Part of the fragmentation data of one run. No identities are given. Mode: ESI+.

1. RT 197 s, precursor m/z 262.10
| Peak m/z | I |
| :-: | :-: |
| 143.0857 | 5 |
| 171.0804 | 6 |
| 175.0753 | 12 |
| 189.0910 | 8 |
| 200.0665 | 9 |
| 201.0910 | 18 |
| 217.0686 | 5 |
| 219.1016 | 10 |
| 231.0482 | 32 |
| 232.0512 | 7 |
| 245.0645 | 23 |
| 246.0715 | 65 |
| 247.0736 | 15 |
| 262.0972 | 100 |

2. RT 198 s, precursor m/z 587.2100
| Peak m/z | I |
| :-: | :-: |
| 254.0814 | 8 |
| 256.0966 | 25 |
| 257.1000 | 8 |
| 266.0808 | 9 |
| 292.0970 | 4 |
| 322.1440 | 24 |
| 323.1474 | 11 |
| 404.1129 | 100 |
| 405.1164 | 43 |
| 460.1755 | 19 |
| 461.1784 | 11 |
| 530.1447 | 8 |
| 531.1471 | 7 |
| 587.2108 | 13 |

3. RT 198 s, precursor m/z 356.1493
| Peak m/z | I |
| :-: | :-: |
| 137.0599 | 2 |
| 150.0313 | 4 |
| 165.0909 | 3 |
| 190.0864 | 4 |
| 191.0935 | 8 |
| 192.1019 | 87 |
| 193.1052 | 4 |
| 310.1075 | 20 |
| 312.1233 | 4 |
| 326.1021 | 17 |
| 340.1177 | 24 |
| 341.1255 | 63 |
| 342.1282 | 6 |
| 356.1491 | 100 |

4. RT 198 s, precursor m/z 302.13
| Peak m/z | I |
| :-: | :-: |
| 239.0920 | 4 |
| 240.0974 | 14 |
| 255.0844 | 6 |
| 257.1002 | 15 |
| 267.0851 | 4 |
| 268.0923 | 14 |
| 269.0993 | 8 |
| 270.0762 | 12 |
| 271.0794 | 100 |
| 272.0817 | 18 |
| 285.0963 | 16 |
| 286.1028 | 75 |
| 287.1052 | 16 |
| 302.1292 | 14 |

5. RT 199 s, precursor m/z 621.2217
| Peak m/z | I |
| :-: | :-: |
| 292.0577 | 46 |
| 293.0613 | 3 |
| 307.0812 | 50 |
| 308.0857 | 3 |
| 322.1048 | 100 |
| 323.1086 | 7 |

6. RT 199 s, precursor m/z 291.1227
| Peak m/z | I |
| :-: | :-: |
| 159.0807 | 18 |
| 161.0959 | 13 |
| 170.0726 | 21 |
| 171.0803 | 12 |
| 187.0754 | 31 |
| 189.0910 | 12 |
| 198.0677 | 10 |
| 199.0753 | 12 |
| 204.0785 | 12 |
| 216.0787 | 23 |
| 231.1015 | 64 |
| 249.1121 | 100 |
| 250.1153 | 12 |
| 291.1246 | 30 |

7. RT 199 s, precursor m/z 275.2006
| Peak m/z | I |
| :-: | :-: |
| 67.0548 | 27 |
| 79.0548 | 25 |
| 81.0705 | 44 |
| 91.0546 | 34 |
| 93.0705 | 31 |
| 95.0860 | 32 |
| 105.0702 | 76 |
| 107.0859 | 29 |
| 119.0857 | 60 |
| 133.1012 | 100 |
| 145.1011 | 32 |
| 147.1168 | 59 |
| 159.1175 | 24 |
| 275.2004 | 82 |

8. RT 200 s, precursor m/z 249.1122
| Peak m/z | I |
| :-: | :-: |
| 119.0492 | 28 |
| 129.0701 | 17 |
| 131.0855 | 30 |
| 157.0646 | 15 |
| 159.0803 | 81 |
| 161.0961 | 24 |
| 169.0758 | 10 |
| 171.0798 | 17 |
| 187.0752 | 58 |
| 189.0909 | 33 |
| 204.0781 | 35 |
| 216.0788 | 13 |
| 231.1015 | 26 |
| 249.1119 | 100 |

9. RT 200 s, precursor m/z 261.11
| Peak m/z | I |
| :-: | :-: |
| 141.0697 | 6 |
| 159.0803 | 7 |
| 169.0647 | 6 |
| 186.0674 | 9 |
| 189.0908 | 23 |
| 201.0908 | 56 |
| 216.0655 | 16 |
| 219.1013 | 31 |
| 227.0575 | 100 |
| 228.0609 | 29 |
| 230.0445 | 12 |
| 244.0597 | 10 |
| 245.0679 | 82 |
| 246.0713 | 25 |

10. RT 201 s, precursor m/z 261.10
| Peak m/z | I |
| :-: | :-: |
| 159.0799 | 6 |
| 169.0645 | 6 |
| 186.0676 | 8 |
| 189.0909 | 26 |
| 199.0624 | 5 |
| 201.0909 | 55 |
| 216.0653 | 16 |
| 219.1015 | 32 |
| 227.0575 | 100 |
| 228.0610 | 31 |
| 230.0444 | 11 |
| 244.0600 | 9 |
| 245.0679 | 85 |
| 246.0714 | 26 |

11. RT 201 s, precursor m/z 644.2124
| Peak m/z | I |
| :-: | :-: |
| 254.0808 | 14 |
| 256.0964 | 75 |
| 257.0996 | 15 |
| 266.0807 | 11 |
| 292.0966 | 8 |
| 308.1273 | 34 |
| 309.1312 | 10 |
| 322.1433 | 90 |
| 323.1468 | 28 |
| 404.1124 | 100 |
| 405.1158 | 34 |
| 460.1748 | 16 |
| 570.1384 | 10 |
| 644.2117 | 19 |

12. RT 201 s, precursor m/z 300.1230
| Peak m/z | I |
| :-: | :-: |
| 239.0936 | 14 |
| 254.0814 | 4 |
| 256.0968 | 18 |
| 266.0811 | 3 |
| 267.0887 | 13 |
| 268.0962 | 8 |
| 270.0757 | 100 |
| 271.0791 | 9 |
| 284.0912 | 11 |
| 285.0991 | 76 |
| 286.1033 | 7 |
| 300.1226 | 63 |

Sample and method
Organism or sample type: Euphorbiaceae
Instrument: Q-Exactive Plus
Preparation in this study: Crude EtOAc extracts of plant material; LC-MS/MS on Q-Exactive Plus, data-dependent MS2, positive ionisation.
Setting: New Caledonia
Method: Q-Exactive Plus, ddMS2, positive mode
Material: plant crude extract
Extract: ethyl acetate
Title: New Caledonian Euphorbiaceae part2
